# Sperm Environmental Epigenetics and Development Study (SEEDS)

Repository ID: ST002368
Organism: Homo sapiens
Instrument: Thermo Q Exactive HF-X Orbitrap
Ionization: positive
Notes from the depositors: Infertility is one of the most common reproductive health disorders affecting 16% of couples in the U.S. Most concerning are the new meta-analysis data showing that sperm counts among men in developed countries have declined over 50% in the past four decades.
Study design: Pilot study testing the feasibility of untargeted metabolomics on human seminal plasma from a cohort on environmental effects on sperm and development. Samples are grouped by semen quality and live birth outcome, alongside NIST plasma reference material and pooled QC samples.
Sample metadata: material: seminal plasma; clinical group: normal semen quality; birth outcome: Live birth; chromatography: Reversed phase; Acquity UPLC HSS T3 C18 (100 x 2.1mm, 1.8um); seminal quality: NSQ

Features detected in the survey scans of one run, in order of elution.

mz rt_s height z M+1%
71.4125 310 4.0e6 - -
459.8084 310 3.9e6 - -
71.4347 310 3.5e6 - -
808.9054 310 3.3e6 - -
808.6544 310 3.2e6 2 65
653.5119 310 3.2e6 - -
650.5185 310 2.7e6 - -
71.3903 310 2.4e6 - -
653.3115 310 2.3e6 - -
71.4132 310 1.5e6 - -
650.1175 310 1.4e6 - -
71.4352 310 1.3e6 - -
816.6392 310 1.3e6 - -
653.1113 310 1.1e6 - -
814.4014 310 1.1e6 - -
816.8873 310 1.1e6 - -
502.7606 310 9.2e5 - -
261.1308 312 9.3e6 - -
555.2759 312 2.5e6 - -
555.0257 312 2.1e6 2 74
130.1592 312 2.1e6 - -
460.4911 313 1.7e7 - -
302.1961 313 4.8e6 - -
828.7974 313 2.7e6 - -
690.6649 313 2.3e6 3 81
132.1020 315 1.6e7 - -
828.9972 315 1.9e6 - -
829.1981 315 1.3e6 - -
557.2925 315 1.1e6 - -
657.3222 316 6.1e6 - -
617.1167 316 4.4e6 - -
617.3173 316 3.3e6 - -
514.4319 316 2.3e6 - -
628.7177 316 2.2e6 - -
617.5177 316 1.9e6 - -
514.5989 316 1.8e6 - -
628.9188 316 1.3e6 - -
535.7720 318 2.5e7 3 148
803.4053 318 2.5e7 2 55
643.5268 318 2.2e7 - -
803.6559 318 2.2e7 - -
522.8602 318 2.1e7 - -
522.4591 318 2.0e7 - -
804.1573 318 6.6e6 - -
459.5200 318 4.6e6 - -
71.4344 318 2.6e6 - -
71.4566 318 2.3e6 - -
653.7088 318 2.1e6 - -
653.9090 318 1.5e6 - -
459.9494 318 1.4e6 - -
809.4018 318 1.1e6 - -
459.6633 319 3.0e6 - -
808.9009 319 2.4e6 - -
650.7150 319 1.7e6 - -
136.0758 319 1.7e6 - -
610.5078 319 1.6e6 - -
408.1764 319 1.5e6 - -
71.4790 319 1.4e6 - -
519.5784 321 1.3e6 3 71
302.1961 322 1.9e7 - -
134.9965 322 1.1e7 - -
649.5886 322 8.2e6 - -
649.3378 322 7.0e6 2 79
519.8721 322 5.4e6 - -
590.1106 322 3.0e6 - -
590.3106 322 1.9e6 - -
488.4385 324 2.0e7 - -
344.1219 324 2.0e7 - -
488.2379 324 1.7e7 - -
488.6388 324 1.5e7 - -
813.3935 324 7.6e6 - -
488.8391 324 7.3e6 - -
718.8490 324 9.0e5 - -
116.9857 326 1.8e7 - -
671.7297 326 1.2e6 - -
540.2796 327 2.3e7 3 154
648.9361 327 1.6e7 - -
810.1670 327 1.4e7 2 70
809.9164 327 1.0e7 2 136
203.0507 327 5.6e6 - -
463.3838 327 4.5e6 - -
463.5268 327 4.2e6 - -
463.6703 327 3.2e6 - -
463.2406 327 3.2e6 - -
320.6921 327 1.6e6 - -
671.9293 327 1.4e6 - -
656.1251 327 9.8e5 - -
643.7238 329 9.1e6 - -
643.9246 329 2.8e6 - -
804.4033 329 2.2e6 - -
584.5699 330 8.7e6 - -
657.1327 330 1.9e6 - -
300.1804 330 1.5e6 - -
653.9273 332 1.5e6 - -
653.7277 332 1.5e6 - -
654.1284 332 1.3e6 - -
406.2190 333 1.1e7 - -
190.0499 333 1.1e7 - -
186.1238 333 4.1e6 - -
431.2383 333 3.8e6 - -
489.2565 333 2.4e6 - -
296.1320 334 2.0e7 - -
748.1255 334 1.6e7 2 48
540.6109 334 1.5e7 - -
120.0808 334 1.5e7 - -
540.7781 334 1.3e7 - -
598.7018 334 1.2e7 - -
258.1699 334 1.1e7 1 15
598.9023 334 1.0e7 - -
747.8748 334 9.5e6 2 133
598.5013 334 7.8e6 - -
73.0648 334 7.5e6 - -
520.0691 334 6.5e6 - -
166.0863 334 6.4e6 - -
649.5838 334 6.2e6 2 94
519.8685 334 4.7e6 - -
520.2698 334 3.1e6 - -
593.5554 334 2.0e6 - -
495.1942 334 1.0e6 - -
866.1107 334 9.4e5 3 104
649.8345 336 8.7e6 - -
810.6639 336 8.4e6 - -
650.3358 336 3.3e6 - -
648.5317 337 2.5e7 - -
648.7321 337 2.4e7 - -
497.2602 337 1.8e7 - -
648.3312 337 1.6e7 - -
497.0597 337 1.5e7 1 7
648.9327 337 1.4e7 - -
810.4132 337 8.6e6 2 52
540.4438 337 7.4e6 - -
649.1332 337 6.5e6 - -
810.1626 337 4.8e6 - -
497.8617 337 2.2e6 - -
434.2020 339 1.9e7 3 66
430.5665 339 4.4e6 3 56
657.5310 339 2.0e6 - -
657.3316 339 1.8e6 - -
346.2223 339 1.3e6 - -
72.0807 339 8.8e5 - -
134.9965 341 1.2e7 - -
130.0500 341 8.3e6 - -
166.9849 341 7.2e6 - -
140.0683 341 3.8e6 - -
129.0660 341 9.4e5 - -
527.8620 344 1.6e7 - -
528.0624 344 1.3e7 - -
569.3135 344 1.2e7 - -
527.6614 344 1.2e7 - -
650.3314 344 3.0e6 - -
650.5821 344 1.7e6 - -
837.4462 345 2.2e7 - -
837.7806 345 1.2e7 - -
584.3145 345 9.4e6 - -
356.8531 345 3.8e6 - -
520.2662 345 2.5e6 - -
157.0186 345 1.7e6 - -
748.6223 345 1.2e6 - -
499.2658 345 9.0e5 - -
431.2384 347 4.1e6 - -
649.1297 348 7.7e6 - -
862.8620 348 6.0e6 2 105
810.6593 348 5.4e6 2 57
621.3189 348 4.8e6 2 90
542.2762 348 4.6e6 - -
649.3302 348 3.7e6 - -
810.9102 348 3.6e6 - -
541.1089 348 3.1e6 - -
649.5311 348 2.1e6 - -
623.3014 350 1.0e7 - -
410.2341 350 7.6e6 - -
623.0508 350 6.1e6 2 123
819.3461 350 3.6e6 2 81
584.3144 351 1.3e7 - -
447.3902 351 1.3e7 - -
601.5436 351 1.1e7 - -
584.0638 351 1.0e7 - -
447.5572 351 9.5e6 - -
601.2927 351 8.7e6 - -
384.9349 351 4.9e6 - -
676.0774 351 4.4e6 - -
385.1856 351 3.5e6 - -
197.1285 351 3.3e6 - -
676.3278 351 3.1e6 - -
680.3192 351 2.8e6 - -
120.0808 353 1.6e7 - -
540.7742 353 6.9e6 2 55
684.3117 353 3.0e6 - -
443.8822 353 2.9e6 - -
263.1301 353 1.5e6 - -
519.2606 355 3.9e6 - -
481.7502 355 2.6e6 - -
535.9368 355 1.8e6 - -
285.1208 356 2.5e7 1 16
656.8421 356 5.3e6 - -
525.6754 356 4.1e6 - -
656.5917 356 4.0e6 2 77
525.4750 356 2.9e6 - -
525.8761 356 2.3e6 - -
444.5525 356 1.9e6 - -
657.3436 356 1.9e6 - -
563.1190 356 1.1e6 - -
502.6660 358 6.8e6 - -
675.3416 358 3.9e6 - -
675.5417 358 3.5e6 - -
503.2676 358 3.0e6 - -
675.7422 358 2.9e6 - -
837.4400 358 2.9e6 - -
844.1745 358 9.9e5 - -
120.0809 359 2.5e7 - -
533.2864 359 2.2e7 - -
533.0356 359 1.9e7 2 65
628.3316 359 1.6e7 - -
628.0809 359 1.2e7 - -
502.8667 359 9.2e6 - -
503.0671 359 6.2e6 - -
711.0473 359 4.8e6 - -
677.0742 359 4.6e6 - -
488.7467 359 3.8e6 - -
676.8235 359 3.5e6 - -
677.5751 359 1.8e6 - -
503.4683 359 1.5e6 - -
410.2341 360 1.5e7 - -
322.1760 360 5.6e6 - -
821.9000 360 1.6e6 - -
115.0755 360 9.5e5 - -
504.7757 362 5.9e6 - -
519.5114 362 3.6e6 - -
554.6796 362 3.2e6 - -
519.7620 362 2.6e6 - -
693.0978 362 2.6e6 - -
554.4792 362 2.0e6 - -
624.0488 362 1.0e6 - -
592.3111 363 2.1e7 - -
739.8866 363 1.6e7 2 131
116.0707 363 1.6e7 1 5
592.1107 363 1.3e7 - -
740.6388 363 1.1e7 - -
569.5594 363 1.9e6 2 65
623.7983 363 1.8e6 - -
569.8103 363 1.7e6 - -
602.0407 363 9.6e5 - -
678.5753 365 5.5e6 - -
318.7019 365 3.5e6 - -
543.0618 365 2.9e6 - -
435.5593 365 2.7e6 3 74
601.7897 365 1.4e6 - -
491.0004 365 1.4e6 - -
132.9583 366 1.4e7 - -
91.0390 366 7.6e6 - -
331.6970 366 5.0e6 - -
103.0543 366 2.3e6 - -
543.2617 366 2.3e6 - -
264.1365 366 2.1e6 - -
626.5728 366 1.4e6 - -
454.2415 366 1.3e6 - -
191.0679 366 1.1e6 - -
195.0992 366 1.1e6 - -
525.6713 366 9.9e5 - -
605.0585 368 2.2e6 - -
499.7569 368 2.1e6 - -
657.0884 368 1.7e6 - -
675.9387 368 1.3e6 - -
657.3388 368 1.2e6 - -
122.9750 368 1.1e6 - -
526.0729 368 8.7e5 - -
719.3941 369 1.5e7 3 127
75.5475 369 2.8e6 - -
479.5804 369 2.6e6 3 80
75.5482 369 2.1e6 - -
462.7347 371 2.5e7 - -
923.7955 371 1.2e7 - -
260.1855 371 2.2e6 - -
626.3208 371 1.8e6 - -
263.1495 371 8.8e5 - -
317.6940 372 6.5e6 - -
323.1838 372 4.8e6 - -
750.3779 372 4.3e6 - -
307.1027 372 9.1e5 - -
732.7711 374 6.6e6 - -
364.1889 374 5.7e6 3 62
732.9717 374 5.5e6 - -
750.1773 374 4.4e6 - -
436.2312 374 3.5e6 3 64
733.1724 374 2.8e6 - -
733.3725 374 2.5e6 - -
161.0122 374 2.2e6 - -
263.1324 374 1.5e6 - -
915.9628 374 1.3e6 - -
681.1474 374 1.1e6 - -
260.2170 374 1.1e6 - -
618.3178 375 7.4e6 - -
163.9767 377 2.0e7 - -
134.9965 377 1.1e7 - -
193.0836 377 3.8e6 1 12
166.9849 378 8.4e6 - -
605.3051 378 6.3e6 - -
692.7476 378 5.8e6 - -
692.9482 378 4.9e6 - -
605.0544 378 4.8e6 - -
693.1485 378 4.4e6 - -
332.7048 378 3.7e6 - -
692.5472 378 2.6e6 - -
865.6824 378 1.4e6 - -
577.8998 380 9.5e6 - -
578.1003 380 7.7e6 - -
261.2248 380 1.4e6 - -
592.9098 380 1.1e6 - -
584.0482 381 2.1e7 - -
777.3928 381 1.9e7 3 123
540.5450 381 2.9e6 - -
592.5082 381 1.5e6 - -
750.7754 381 1.5e6 - -
712.5730 381 1.2e6 - -
470.2505 381 1.2e6 2 53
612.8406 383 1.8e7 - -
540.2943 383 5.1e6 - -
740.3831 383 2.4e6 2 60
865.4304 383 2.3e6 2 115
740.1326 383 1.6e6 2 117
209.0784 383 1.2e6 - -
592.7088 383 1.2e6 - -
592.3074 383 8.7e5 - -
400.6641 384 1.2e7 - -
348.2380 384 2.1e6 - -
712.7725 384 1.6e6 - -
118.1227 386 1.8e7 - -
196.0029 386 1.2e7 - -
511.7394 386 7.9e6 - -
511.9900 386 4.6e6 - -
171.0992 386 3.6e6 - -
512.2407 386 1.9e6 - -
173.0289 388 1.8e7 - -
139.0730 388 1.7e7 - -
118.9791 388 1.1e7 - -
260.1856 388 5.3e6 - -
540.0436 388 5.1e6 - -
140.0683 388 3.8e6 - -
650.6633 389 7.0e6 - -
650.9955 389 3.5e6 - -
331.6915 389 3.3e6 - -
342.1715 391 9.3e6 - -
358.1607 391 5.2e6 - -
611.3045 391 2.3e6 - -
662.3408 391 1.1e6 - -
471.2584 391 1.0e6 - -
776.3971 392 2.6e7 2 52
776.6476 392 2.4e7 - -
621.3190 392 2.0e7 - -
621.5195 392 1.8e7 - -
621.7199 392 9.6e6 - -
777.1490 392 6.1e6 - -
621.9204 392 5.2e6 - -
677.0863 392 4.2e6 - -
710.3548 392 4.0e6 - -
710.1544 392 3.4e6 - -
677.3369 392 3.2e6 - -
710.5553 392 2.5e6 - -
709.9542 392 2.3e6 1 37
622.1213 392 2.0e6 - -
620.9100 392 1.8e6 - -
712.9709 392 1.7e6 - -
710.7536 392 1.4e6 - -
887.4415 392 9.7e5 2 87
134.9965 394 1.0e7 - -
698.5548 394 4.1e6 - -
698.3544 394 3.8e6 - -
698.7553 394 2.7e6 - -
698.1538 394 2.4e6 - -
302.1961 394 2.1e6 - -
698.9555 394 1.5e6 - -
872.9421 394 1.2e6 - -
872.6915 394 1.2e6 - -
582.1296 394 1.0e6 - -
582.2963 394 9.8e5 - -
139.0730 395 1.6e7 - -
683.0980 397 9.2e6 1 67
563.3082 397 3.8e6 - -
713.3731 397 2.1e6 - -
713.1716 397 1.9e6 - -
713.5713 397 1.4e6 - -
711.3527 397 1.2e6 - -
132.9584 399 1.3e7 - -
165.0887 399 2.6e6 - -
163.9767 400 1.9e7 - -
683.6017 400 1.7e7 - -
683.3504 400 1.2e7 2 115
547.0830 400 6.4e6 - -
546.8822 400 4.5e6 - -
547.2834 400 4.0e6 - -
85.0285 400 3.0e6 - -
723.7539 400 1.6e6 - -
153.0339 400 1.2e6 - -
223.0941 400 9.4e5 - -
196.0030 402 1.3e7 - -
621.1105 402 2.1e6 - -
651.3282 402 1.8e6 - -
620.9098 402 1.8e6 - -
776.1364 402 1.5e6 - -
173.0289 403 1.9e7 - -
